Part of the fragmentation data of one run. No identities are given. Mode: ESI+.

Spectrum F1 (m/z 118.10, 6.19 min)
<mz_values>55.0549 55.9343 57.0568 58.0646 59.0731 59.9310 71.9295 72.9356 76.9322 89.9394</mz_values>
<intensity_values>4 18 1 100 24 2 24 47 2 16</intensity_values>

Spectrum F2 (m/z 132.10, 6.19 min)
<mz_values>55.9334 62.9293 71.9303 72.9369 73.9354 77.0373 86.0965 89.9383 90.9027 90.9382 113.9596 132.0998</mz_values>
<intensity_values>19 25 21 87 24 11 8 34 100 22 9 6</intensity_values>

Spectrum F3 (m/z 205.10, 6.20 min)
<mz_values>93.0403 115.0512 117.0582 118.0660 130.9278 132.0820 146.0536 146.0656 149.0241 159.0133 159.0943 187.0403 205.0970</mz_values>
<intensity_values>21 9 18 12 25 25 13 13 47 100 14 7 8</intensity_values>

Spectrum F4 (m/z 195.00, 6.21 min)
<mz_values>77.0325 77.0432 78.0477 89.0377 91.0536 111.0417 117.0340 119.0866 134.0371 137.0985 145.0267 149.0594 149.0757 163.0858 177.0540 177.0848</mz_values>
<intensity_values>1 10 8 25 7 4 60 4 6 2 76 8 8 9 100 11</intensity_values>

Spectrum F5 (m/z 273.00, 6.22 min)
<mz_values>185.0588 230.0704 231.8617 256.0545</mz_values>
<intensity_values>100 25 75 52</intensity_values>

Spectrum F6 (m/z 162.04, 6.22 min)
<mz_values>55.9343 57.9312 70.0626 70.0705 73.0280 116.0447 116.0699 117.0397 144.0674</mz_values>
<intensity_values>4 4 11 4 100 8 41 8 18</intensity_values>

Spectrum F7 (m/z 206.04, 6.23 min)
<mz_values>65.0363 73.0261 115.0493 131.0501 136.9876 142.0704 145.0846 146.0195 160.1061 188.0658 188.0965</mz_values>
<intensity_values>33 53 67 72 36 25 100 88 13 93 57</intensity_values>

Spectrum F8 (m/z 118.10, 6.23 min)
<mz_values>55.9333 58.0645 59.0720 71.9293 72.9374 76.9307 89.9388</mz_values>
<intensity_values>16 100 18 21 58 5 24</intensity_values>

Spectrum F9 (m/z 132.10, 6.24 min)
<mz_values>51.0217 55.9326 62.9260 62.9843 71.9355 72.9361 73.9363 77.0359 86.1009 89.9376 90.9039 90.9400 103.9561 113.9512</mz_values>
<intensity_values>4 15 38 13 7 93 35 23 29 8 100 6 8 4</intensity_values>

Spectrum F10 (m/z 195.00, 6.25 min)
<mz_values>77.0374 117.0344 135.0738 149.0661 163.0694</mz_values>
<intensity_values>11 28 30 64 100</intensity_values>

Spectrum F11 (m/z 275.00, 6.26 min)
<mz_values>55.9351</mz_values>
<intensity_values>100</intensity_values>

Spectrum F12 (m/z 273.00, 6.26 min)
<mz_values>91.0569 152.9974 215.1311</mz_values>
<intensity_values>16 32 100</intensity_values>

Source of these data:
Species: Mus musculus
Instrument: ABI Sciex 5600 TripleTOF
Study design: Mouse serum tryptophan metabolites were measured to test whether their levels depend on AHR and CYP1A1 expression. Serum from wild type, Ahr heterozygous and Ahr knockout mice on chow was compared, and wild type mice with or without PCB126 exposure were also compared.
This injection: treatment: none (chow diet); genotype: Ahr heterozygous (Ahr+/-); material: serum; chromatography: Reversed phase; ACQUITY UPLC BEH C18 (100 x 2.1mm,1.7um)
Data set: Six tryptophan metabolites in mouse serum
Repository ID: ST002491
